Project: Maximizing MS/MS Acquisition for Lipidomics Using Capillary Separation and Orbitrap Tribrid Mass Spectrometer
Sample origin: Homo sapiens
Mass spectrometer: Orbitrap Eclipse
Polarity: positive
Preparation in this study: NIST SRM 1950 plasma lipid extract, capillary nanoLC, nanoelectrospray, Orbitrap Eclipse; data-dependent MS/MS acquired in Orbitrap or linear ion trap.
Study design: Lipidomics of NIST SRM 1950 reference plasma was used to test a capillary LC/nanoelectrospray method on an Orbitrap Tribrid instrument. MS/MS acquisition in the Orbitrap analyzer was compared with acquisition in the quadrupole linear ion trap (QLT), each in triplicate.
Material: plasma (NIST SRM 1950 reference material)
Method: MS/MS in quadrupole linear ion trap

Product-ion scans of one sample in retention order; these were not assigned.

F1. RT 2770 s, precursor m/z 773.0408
strong (>30%): 239.0770 225.0151 507.9450 183.9850 423.7791 299.9920 370.1050 295.1241 220.9230 221.2651 299.1330
medium (5-30%): 240.0730 167.0690 602.8831 511.9890 588.8510 713.0151 148.9550

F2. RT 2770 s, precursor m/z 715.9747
strong (>30%): 385.7490 511.8940 469.8600 579.9650 606.8190 428.0980 427.7850 515.7950 357.8750 607.3010 400.8250 564.7861
medium (5-30%): 544.1780 511.4621 520.5311 508.7131 509.9940 522.9220

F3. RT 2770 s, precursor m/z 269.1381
strong (>30%): 57.0210 99.0201 100.0420 71.0331 158.0560 54.9030
medium (5-30%): 154.0510 135.0540 87.9430 84.9940 97.0600 196.0881 109.1351 68.9900 155.1380 142.9981 42.9221 55.9301

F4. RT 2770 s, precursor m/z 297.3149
strong (>30%): 226.9621 225.0860
medium (5-30%): 56.9950 90.9870 73.0441 226.0420 228.9010 68.9821 71.0500 83.0640 54.9420 93.0790 111.0590 81.0390 85.0370 97.0951 283.0350 280.9730

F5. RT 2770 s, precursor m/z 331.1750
strong (>30%): 99.0051
medium (5-30%): 228.8931 70.9940 91.0430 270.8781 108.0110 123.1340 313.2400 94.9591 85.1110 109.0320 69.0900 92.0390 257.2550 162.9130 56.9670 177.0070 148.8910

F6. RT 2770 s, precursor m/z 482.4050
strong (>30%): 89.1181 133.1350 283.1400 399.0820
medium (5-30%): 370.7040 184.0131 108.9791 102.0520 84.9830 371.0781 464.2430 295.1451 70.9930 83.1060 357.0740 398.3190 74.0261 224.1681

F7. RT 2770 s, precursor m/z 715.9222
strong (>30%): 510.8270 426.7990 578.8781 468.8660 384.9390 591.9030 356.6700 606.0280 514.8460 542.8810
medium (5-30%): 441.8900 536.8120 399.7320 441.5110 483.4340 511.3740 469.2771 472.8050

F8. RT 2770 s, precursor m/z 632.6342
strong (>30%): 264.2410 550.9770 508.9730 424.7050
medium (5-30%): 467.0760 382.6560 523.9850 382.9800 439.6870 282.3231 466.7020 480.9001 481.7010 439.0740 397.9160 482.0540 81.0431 252.1460

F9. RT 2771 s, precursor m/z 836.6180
strong (>30%): 184.0460
medium (5-30%): 185.0101 654.4611 778.4380 654.7740 566.5071 778.8240 564.5010 86.0270
weak (<5%): 563.9611 655.1000 537.5580 552.5891 355.9580 123.1591 149.0250 821.8860 95.1060

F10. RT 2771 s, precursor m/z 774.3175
strong (>30%): 510.9660 384.7961 514.8580 542.9000 426.7980 468.8330 592.0840 578.9720 716.0081 606.0810 316.3911 526.9400
medium (5-30%): 315.2090 515.7070 441.7540 552.8990 483.7070 183.9500

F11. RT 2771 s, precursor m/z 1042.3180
strong (>30%): 551.9481 550.8231 383.6960 482.9440
medium (5-30%): 509.8030 468.1851 524.8820 384.1090 425.7141 563.8730 424.6860 523.9480 354.7980 467.0740 397.7140 534.6760 584.1800 698.2141

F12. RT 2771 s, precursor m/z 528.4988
strong (>30%): 102.1301 184.0540 104.0921
medium (5-30%): 511.3500
weak (<5%): 88.0030 84.9800

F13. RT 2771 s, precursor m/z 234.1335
strong (>30%): 173.0051 217.0650 155.0161 111.1110
medium (5-30%): 101.1160 55.0000 206.2151 88.9261 198.8760 83.0800 56.9020 199.2350 147.0281 85.0440 71.0671 216.2291 126.9990
weak (<5%): 129.1650

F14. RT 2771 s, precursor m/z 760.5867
strong (>30%): 184.0600 185.0750
medium (5-30%): 186.0450
weak (<5%): 86.0400 125.1201

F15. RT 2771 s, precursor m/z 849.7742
strong (>30%): 576.5930 550.5270 578.4740 549.4610 575.6820
medium (5-30%): 551.6150 575.3550 552.4171 95.1031 577.6161 83.1041 184.0201 577.2830 123.1470 135.0480 109.0651 201.0820 80.9361

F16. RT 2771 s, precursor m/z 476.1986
strong (>30%): 142.0351 298.1600 167.0130 88.0701 296.1360 302.0250 297.2220 371.9180 300.1770 228.0670 239.0311 223.0640 227.0860 222.0670 202.0461 239.9600 372.2331 242.0790

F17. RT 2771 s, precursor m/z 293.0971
strong (>30%): 123.0051 101.0660
medium (5-30%): 149.0520 197.0960 59.0000 56.9620 137.1230 237.0790 180.9890 135.0330 275.2950 96.9910 177.0440 69.0210
weak (<5%): 107.1270 257.0840 105.0020 233.2590

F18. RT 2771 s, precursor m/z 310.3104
strong (>30%): 101.0810 58.9120 97.0940 56.9210
medium (5-30%): 83.0401 264.9200 68.9430 123.0260 60.0250 84.9810 110.9990 293.1991 88.0321 95.0230 275.3141 102.0811 268.2270 135.0680

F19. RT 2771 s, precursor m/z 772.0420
strong (>30%): 239.0320 221.0900 225.0790 299.0570 369.0920 295.1601
medium (5-30%): 149.0571 166.9811 422.8100 465.0201 281.0690 73.0490 574.9221 184.1551 226.9191 539.0381 313.0381 507.0341

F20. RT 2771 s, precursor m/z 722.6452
strong (>30%): 74.0220
medium (5-30%): 88.1020 598.3330 509.4281 102.0810 146.8740 85.0490 283.3010 161.0231 473.0110 370.3210 184.0280
weak (<5%): 141.0221 238.9920 704.8141 597.4330 551.2810 166.9681

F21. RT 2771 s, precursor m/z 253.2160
strong (>30%): 197.0741 98.9230 56.9421 140.9650 95.0901 69.0520 97.0110 109.0830 123.1480
medium (5-30%): 85.1130 179.2010 107.1310 165.2061 137.0440 207.2250 58.9450 133.0611 235.1330

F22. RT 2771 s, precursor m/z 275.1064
strong (>30%): 105.0001 197.0311
medium (5-30%): 123.1340 257.2590 108.9890 163.1171 135.1490 145.1021 148.9950 56.9890 187.2020 81.0091 107.1021 233.2531 173.0500 95.0871 133.1191 147.0871

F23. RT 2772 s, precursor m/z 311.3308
strong (>30%): 239.0571 221.0480 225.0470 91.0981
medium (5-30%): 72.9341 227.0490
weak (<5%): 69.0941 97.0141 56.9570

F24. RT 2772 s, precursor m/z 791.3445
strong (>30%): 184.0610 315.3300
medium (5-30%): 775.4010 314.3181 102.1230 774.1570 651.6630 86.1150 548.9850 575.5220 121.0520 521.5231 142.0520
weak (<5%): 775.0820 122.0160 618.6270 356.2550 69.9340

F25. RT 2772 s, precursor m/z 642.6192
strong (>30%): 369.2300 642.6110 102.0740 147.0790
medium (5-30%): 97.0640 214.9950 607.5130 74.0600 624.7120 506.9870 95.0540 87.9950 193.1080 436.0130 370.2420 160.9640 518.7060 217.0670

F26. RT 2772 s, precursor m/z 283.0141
strong (>30%): 142.1040 88.1220
medium (5-30%): 54.9840

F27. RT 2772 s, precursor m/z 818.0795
strong (>30%): 183.8180 552.9960 384.8850 758.0690 552.1840 510.9370 525.8041 468.8700 480.2681
medium (5-30%): 399.7550 184.1300 426.7010 440.1920 595.0620 581.2450 400.7790 775.9730 356.1980

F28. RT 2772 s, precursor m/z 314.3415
strong (>30%): 91.0841 225.0470 54.8980 92.0240 148.9830 81.0380 149.9460
medium (5-30%): 99.0240 56.9480 225.8980
weak (<5%): 153.0430 226.2210 97.0300

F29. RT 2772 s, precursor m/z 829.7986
strong (>30%): 570.6110 523.4330
medium (5-30%): 184.0671 225.1500
weak (<5%): 109.0800 123.0910 95.0090 84.9911 646.5701 298.9781

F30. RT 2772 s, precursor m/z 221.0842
strong (>30%): 149.0370
medium (5-30%): 91.0210 73.0160 93.0070 75.0130 209.0390 107.0140 176.9690 163.0871
weak (<5%): 57.0271 121.0441 95.0630 97.0090 55.0260 92.0400 73.9690 138.9570 111.0521

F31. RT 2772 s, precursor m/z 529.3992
strong (>30%): 184.0720 103.9781 103.0760
medium (5-30%): 85.0220 86.0090 511.3030 511.7211
weak (<5%): 284.6911 88.0311 144.9680 408.3750 346.0940

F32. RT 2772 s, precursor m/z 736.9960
strong (>30%): 510.8660 468.8220 659.0010 102.1001 87.9870 552.9310
medium (5-30%): 514.8310 399.7500 384.7541 619.9520 73.9841 525.7701 538.2790 619.5630 616.8500 184.0840 585.0630 356.8961

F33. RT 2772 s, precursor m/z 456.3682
strong (>30%): 74.0771
medium (5-30%): 88.0111 85.0951 295.0250 438.8111 414.7310 358.7260 396.2800 356.9530 306.3090 59.0191 141.8350 249.1420 400.8140 375.9191 233.1310 277.2480 270.8760

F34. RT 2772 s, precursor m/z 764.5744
strong (>30%): 102.0281
medium (5-30%): 184.1601 511.2220 302.1300 229.0780 616.4780 513.6080 747.6540
weak (<5%): 485.0850 194.8770 83.0651 515.4261 396.4020 547.9130 748.2750 71.0081 459.2780 471.3531

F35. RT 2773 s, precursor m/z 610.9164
strong (>30%): 356.1140 355.0310
medium (5-30%): 374.1420 468.8260 90.9890 511.0350 285.0851 373.0420 239.0810 166.9161 299.9790 420.6511 419.1940 542.9530 298.8640 441.7270 514.9220 148.9680

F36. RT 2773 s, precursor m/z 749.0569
strong (>30%): 88.1021
medium (5-30%): 625.3311 100.1050 518.7131 526.4500 677.2900 551.7260 713.2540 385.1010 468.8480 588.0600 597.1770 620.1120 552.8500 615.2580 509.8090 613.2100 559.8840

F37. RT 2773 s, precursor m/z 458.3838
strong (>30%): 308.2831 127.0220 180.9530 152.9931 203.1660 199.0831 102.1200
medium (5-30%): 185.0310 109.0360 307.1490 398.1871 372.1410 358.7260 138.9981 133.1261 315.1391 359.4030 71.0501

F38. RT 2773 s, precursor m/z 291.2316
strong (>30%): 121.1360 197.0720 56.9450
medium (5-30%): 273.2580 105.0531 109.0540 136.9850 81.0941 179.0970 203.0791 133.1570 149.0221 230.9140 135.0470 106.8670 170.9980 162.8880 165.0040

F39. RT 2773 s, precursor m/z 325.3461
strong (>30%): 56.9921 70.9900 97.0300 85.0110 83.0390 69.0761 109.1440
medium (5-30%): 59.0820 125.0661 307.1001 237.1050 67.0711 269.1091 94.9910 81.1100 223.0790 264.8390 139.1631

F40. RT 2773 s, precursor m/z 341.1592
strong (>30%): 91.0670 72.9731 99.0721 324.9850
medium (5-30%): 56.9510 71.0650 80.9740 85.1070 54.9190 95.1231 285.1760
weak (<5%): 97.0060 69.0070 75.0210 298.9290 83.0910 107.1381 281.2430

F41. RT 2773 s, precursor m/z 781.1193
strong (>30%): 88.0980 551.9610 184.0050 598.4710 584.0590
medium (5-30%): 524.7441 467.9410 597.7061 722.4821 89.1091 146.9170 556.7860 442.8641 440.9970 101.9490 569.0041 441.8951 550.6590

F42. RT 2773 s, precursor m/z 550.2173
strong (>30%): 384.7880 426.8820 468.8611
medium (5-30%): 356.7401 511.0020 239.1150 222.9870
weak (<5%): 241.0580 221.0550 222.0260 239.9350 242.1091 225.0771 369.9041 227.0550

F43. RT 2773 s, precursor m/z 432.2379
strong (>30%): 119.0540 135.0031
medium (5-30%): 102.0830 73.9391 91.0071 281.2060
weak (<5%): 146.9670 415.1930 294.9901 99.0040 89.0590 361.8720 414.3291 158.9980 345.1100 133.1680 80.9220 84.9211

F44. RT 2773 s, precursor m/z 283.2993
strong (>30%): 142.0540 88.0041
medium (5-30%): 54.9371
weak (<5%): 56.9560

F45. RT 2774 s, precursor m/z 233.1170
strong (>30%): 57.0080 215.1460 121.1140 104.9931 177.1040 159.1290 134.9561 68.9390 191.1091 177.9660 175.0311 106.9971 58.9220
medium (5-30%): 149.0061 162.9590 172.9400 133.1480 93.0450

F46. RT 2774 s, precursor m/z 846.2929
strong (>30%): 239.0281 299.0320 224.9281 221.0940 295.1461 369.2580 286.2551 183.9760 166.9490 575.4391
medium (5-30%): 549.4520 765.5640 355.0620 551.4460 573.5861 811.5750 148.9071 666.0740

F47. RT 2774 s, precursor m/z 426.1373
strong (>30%): 355.8110 383.7870
medium (5-30%): 270.9431 228.9820 101.0240 349.0620 354.9320
weak (<5%): 369.7860 356.6630 184.0320 401.8650

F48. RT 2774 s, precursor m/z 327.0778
strong (>30%): 239.0511 221.0421 225.0341
medium (5-30%): 98.9720 91.0211 154.0731 73.0781 56.9510 227.0780 234.1461 87.9891
weak (<5%): 111.1261 148.8840 229.9700 250.9421

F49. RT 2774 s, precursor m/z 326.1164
strong (>30%): 241.9770 59.0280
medium (5-30%): 88.0830 56.9460 120.9940 182.9630 84.9780 284.0280 165.1051 88.9921 265.9730 117.1120 70.9270 224.2421 225.1841 175.0760
weak (<5%): 68.9340 228.0881

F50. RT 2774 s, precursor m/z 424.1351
strong (>30%): 99.0660 353.7060
medium (5-30%): 133.1160 102.1031 70.9100 354.2950 381.9311 407.2030 344.2620
weak (<5%): 119.0311 239.1730 406.1291 88.1090 131.0270 89.1030 319.2410 257.1640 397.7490

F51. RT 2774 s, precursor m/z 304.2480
strong (>30%): 111.0760 68.9280
medium (5-30%): 99.0130 54.9501 214.8960 199.1350 121.1491 262.0481
weak (<5%): 143.1361 149.0860 70.9411 251.2351 159.9310

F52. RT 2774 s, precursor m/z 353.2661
strong (>30%): 99.0180 56.9570 100.0480 177.0601 84.9941
medium (5-30%): 233.1661 293.1240 111.0130 209.1980 297.1240 69.0380 80.9920 54.9210 161.1120 279.1670 121.0460 181.1981 109.0630

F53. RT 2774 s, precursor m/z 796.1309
strong (>30%): 102.0701
medium (5-30%): 183.9850 553.0411 525.8940 468.8020 584.6561 552.6270
weak (<5%): 511.1790 585.0210 426.8161 552.0031

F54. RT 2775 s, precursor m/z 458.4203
strong (>30%): 308.2750 127.0170 88.0640
medium (5-30%): 102.1060 203.1471 181.1640 74.0460 109.0130 356.8611 199.0701 56.9970 357.7650 247.2680 245.1400 416.1701 250.8050 308.9750 180.7920

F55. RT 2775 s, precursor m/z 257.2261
strong (>30%): 56.9431 94.9871 183.0460 71.0550 133.0980 109.0871 54.9721 68.9890 108.0590 83.0421 81.0041 121.1401 160.9881 142.1111 159.0190
medium (5-30%): 211.1651 215.1400 107.1160

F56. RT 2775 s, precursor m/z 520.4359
strong (>30%): 102.1140 184.0320 104.1050
medium (5-30%): 88.0951 502.3970 264.3260 299.1310 159.0820 299.9260
weak (<5%): 74.0080 238.7631 133.0480 383.0691 371.2330

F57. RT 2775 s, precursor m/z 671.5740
strong (>30%): 305.2030 550.0961 466.0400 507.9621
medium (5-30%): 423.7570 438.8031 522.9560 480.6830 383.7981 304.1151 381.7150 369.4301 481.7050 353.8090 111.0171 122.9971 382.2610 233.1111

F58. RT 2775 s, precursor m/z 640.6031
strong (>30%): 369.4110
medium (5-30%): 605.5621 134.9851 132.9890 175.2260 341.3680 123.0950 283.2090 369.0990 259.2210 339.2030 202.0911 460.9550 488.9871 71.0980 569.6360 432.4810 633.8480

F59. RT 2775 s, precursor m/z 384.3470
strong (>30%): 356.7921
medium (5-30%): 59.0010 338.3351 102.1331 57.0630 328.2001 202.1070
weak (<5%): 81.0720 117.1070 71.0750 123.0931 358.7721 82.9860 111.0170 321.3260

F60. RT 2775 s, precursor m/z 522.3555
strong (>30%): 184.1010 104.1260
medium (5-30%): 504.3600 102.0330 88.0620 359.1671 86.0720 429.0331 166.9250 71.0790 419.1381 402.4231 301.1801
weak (<5%): 396.2271 299.0770 431.0001 91.0080 302.1300

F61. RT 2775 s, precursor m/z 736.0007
strong (>30%): 102.0980 74.0590
medium (5-30%): 657.9741 618.8290 620.9490 552.0681 736.0090 510.0180 467.8361 525.9221 551.5400 441.7680 483.9060 619.1500 524.7220 618.5181 539.0270 384.8040

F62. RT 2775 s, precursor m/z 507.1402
strong (>30%): 122.9840 381.6990 423.7840
medium (5-30%): 124.0650 412.0530 354.0161 490.5831 311.0451 437.7270 73.9291 425.0710 88.0330 284.7701 367.8190 448.8060 396.1040 352.9030 412.3661

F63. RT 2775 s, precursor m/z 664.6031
strong (>30%): 496.3470 552.3710 540.9750 513.8311 498.8690 622.9040 414.7461 495.2130 608.3561
medium (5-30%): 369.4030 440.0920 551.3110 456.9300 527.8770 471.9800 386.7680 471.5601 485.7660

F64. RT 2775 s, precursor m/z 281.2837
strong (>30%): 266.9301 264.9951 72.9400 81.0451 56.9250 151.0450
medium (5-30%): 148.9530 91.0010 135.0780 95.1130 71.0280 83.0570 107.0830 60.9990 245.0620 253.1020 225.1520 121.0510

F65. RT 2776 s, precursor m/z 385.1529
strong (>30%): 226.9570 224.9801 241.0180
medium (5-30%): 301.0750 149.1230 225.9950 223.1301 166.9030 221.0100 239.1120 359.0500 299.1540 90.9731 297.1090 74.0241 72.9590 239.9770 228.7491

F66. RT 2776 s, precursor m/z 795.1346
strong (>30%): 102.0591
medium (5-30%): 183.9471 551.9241 466.6750 184.7790 509.9600 103.0290 484.0520 410.9181 402.0191 556.1091 467.0100 370.9731
weak (<5%): 526.6100 632.6570 740.9641 778.1200 530.7990

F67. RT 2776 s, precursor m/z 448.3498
strong (>30%): 149.0421 362.0240 149.9321 359.9621 70.9700
medium (5-30%): 360.8430 166.9901 88.0780 56.9290 73.0190 91.0481 225.0170 99.0130 430.1310 353.0300 298.1720 132.9581 74.0380

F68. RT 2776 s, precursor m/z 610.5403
strong (>30%): 355.0740
medium (5-30%): 285.0520 575.4791 257.2500 238.9790 299.1910 313.3461 469.1450 394.2261 514.8621 346.3460 73.0050 511.0001 592.7961 220.9641 483.7721 166.8750 90.9690

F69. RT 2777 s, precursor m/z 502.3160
strong (>30%): 88.0430 298.9931 414.8980
medium (5-30%): 149.0430 344.8490 89.1190 299.3570 166.8731 280.8680 102.1031 118.9960 72.9711 120.9160 91.0610 409.1831 359.2440 125.1200 358.8690

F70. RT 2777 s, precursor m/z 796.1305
strong (>30%): 102.0931
medium (5-30%): 183.9520 555.0880 780.5340 512.9070 471.3721 606.7601 524.7320 103.0231 568.7320
weak (<5%): 483.7671 591.0290 587.8920 185.1710 670.1740 544.9631 432.9770 573.7640

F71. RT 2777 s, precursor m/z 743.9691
strong (>30%): 620.9570 538.9490 511.8490 496.8720 454.8630
medium (5-30%): 412.7701 578.8311 525.9850 427.7460 470.0430 510.7870 356.9940 484.6950 468.7480 428.8430 483.7720 620.4120 385.0051

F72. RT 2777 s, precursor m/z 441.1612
strong (>30%): 99.0800 356.7750 351.9670
medium (5-30%): 370.6820 102.1190 352.3661 381.3831 159.2020 58.9020 356.1581 56.9520
weak (<5%): 354.9901 123.1041 265.2060 129.1461 110.9930 68.9571 398.7470

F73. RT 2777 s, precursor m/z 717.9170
strong (>30%): 512.8590 428.8420 386.8310 470.9101 580.8900 523.8960 484.8701 516.8311 485.8871 608.0760 358.8810 544.8520 401.7240 443.6740 384.7370 566.6691 565.7280 497.8891

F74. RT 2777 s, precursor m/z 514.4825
strong (>30%): 88.0920
medium (5-30%): 89.1020 399.7560 427.8140
weak (<5%): 102.1161 385.9061 371.9140 400.6821
